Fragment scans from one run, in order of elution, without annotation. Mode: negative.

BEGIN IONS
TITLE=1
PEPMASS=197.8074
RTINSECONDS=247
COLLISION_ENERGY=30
197.807 100
162.838 92
160.841 35
END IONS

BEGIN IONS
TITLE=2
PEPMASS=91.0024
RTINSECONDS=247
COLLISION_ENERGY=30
52.570 100
69.434 75
END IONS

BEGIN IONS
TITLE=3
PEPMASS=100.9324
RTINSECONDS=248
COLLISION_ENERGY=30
100.932 100
73.028 3
END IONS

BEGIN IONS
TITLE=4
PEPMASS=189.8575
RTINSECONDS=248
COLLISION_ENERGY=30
143.864 100
161.875 49
61.987 18
189.858 16
117.914 2
END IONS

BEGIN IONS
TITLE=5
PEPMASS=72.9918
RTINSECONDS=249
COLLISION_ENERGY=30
72.992 100
55.001 2
70.906 2
68.928 2
END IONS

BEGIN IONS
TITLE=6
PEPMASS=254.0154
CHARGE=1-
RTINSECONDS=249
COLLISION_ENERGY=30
61.987 100
END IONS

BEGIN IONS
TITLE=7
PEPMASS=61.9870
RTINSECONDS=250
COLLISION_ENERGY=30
61.987 100
END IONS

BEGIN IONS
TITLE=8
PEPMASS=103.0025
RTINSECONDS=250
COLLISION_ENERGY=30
59.013 100
103.003 3
END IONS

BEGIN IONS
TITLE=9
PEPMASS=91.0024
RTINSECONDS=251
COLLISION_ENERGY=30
91.029 100
END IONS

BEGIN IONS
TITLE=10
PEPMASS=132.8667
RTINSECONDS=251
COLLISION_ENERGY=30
132.867 100
72.992 2
71.012 2
75.007 1
115.003 1
END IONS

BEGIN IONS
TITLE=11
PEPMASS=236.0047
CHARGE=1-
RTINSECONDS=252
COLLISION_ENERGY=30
61.987 100
142.998 11
END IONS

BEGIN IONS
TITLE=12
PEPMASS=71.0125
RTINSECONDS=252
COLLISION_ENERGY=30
71.013 100
53.002 11
68.997 4
END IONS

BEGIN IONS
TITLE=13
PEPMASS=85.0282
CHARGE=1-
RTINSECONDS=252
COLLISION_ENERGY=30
55.018 100
57.033 69
85.028 43
END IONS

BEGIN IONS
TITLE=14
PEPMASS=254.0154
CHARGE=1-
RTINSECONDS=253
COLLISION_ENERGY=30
61.987 100
END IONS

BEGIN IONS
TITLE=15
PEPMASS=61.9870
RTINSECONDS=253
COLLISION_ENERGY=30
61.987 100
END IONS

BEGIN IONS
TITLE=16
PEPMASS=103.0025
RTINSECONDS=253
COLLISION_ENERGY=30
59.013 100
103.003 6
END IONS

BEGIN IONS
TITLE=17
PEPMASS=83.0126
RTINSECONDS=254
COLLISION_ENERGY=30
83.013 100
55.018 79
71.013 5
END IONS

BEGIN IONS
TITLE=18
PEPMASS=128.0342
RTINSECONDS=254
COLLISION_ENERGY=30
128.034 100
82.029 1
END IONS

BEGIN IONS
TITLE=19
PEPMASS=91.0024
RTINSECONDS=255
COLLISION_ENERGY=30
54.468 100
66.259 89
76.100 77
63.807 76
53.206 73
END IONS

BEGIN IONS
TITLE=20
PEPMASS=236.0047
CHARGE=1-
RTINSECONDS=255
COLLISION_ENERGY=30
61.987 100
142.998 11
END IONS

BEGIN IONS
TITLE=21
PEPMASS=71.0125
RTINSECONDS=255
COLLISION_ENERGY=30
71.013 100
53.002 12
68.997 5
END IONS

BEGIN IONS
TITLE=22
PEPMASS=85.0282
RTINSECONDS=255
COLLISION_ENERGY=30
55.018 100
57.033 56
85.028 40
END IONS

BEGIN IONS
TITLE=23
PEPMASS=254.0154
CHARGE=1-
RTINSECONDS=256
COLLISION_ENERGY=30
61.987 100
END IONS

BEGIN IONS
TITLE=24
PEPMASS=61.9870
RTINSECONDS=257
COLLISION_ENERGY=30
61.987 100
END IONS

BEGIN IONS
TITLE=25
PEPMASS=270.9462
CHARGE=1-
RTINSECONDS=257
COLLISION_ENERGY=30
78.918 100
270.946 2
END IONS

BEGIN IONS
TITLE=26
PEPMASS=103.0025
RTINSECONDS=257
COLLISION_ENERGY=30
59.013 100
103.002 6
END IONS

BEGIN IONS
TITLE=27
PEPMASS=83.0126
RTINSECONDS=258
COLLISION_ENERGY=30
83.013 100
55.018 92
71.013 5
END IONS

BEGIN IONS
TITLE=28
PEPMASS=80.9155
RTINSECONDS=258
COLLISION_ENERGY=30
80.916 100
END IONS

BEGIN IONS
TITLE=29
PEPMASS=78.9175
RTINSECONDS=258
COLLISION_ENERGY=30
78.918 100
END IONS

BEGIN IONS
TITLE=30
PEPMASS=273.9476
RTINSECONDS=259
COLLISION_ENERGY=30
80.916 100
273.947 2
END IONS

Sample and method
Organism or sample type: Arabidopsis thaliana
Mass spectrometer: Thermo Q Exactive HF hybrid Orbitrap
Method: HILIC amide, negative mode
Material: plant tissue
Project: Arabidopsis Nit1 knockout metabolomics
Repository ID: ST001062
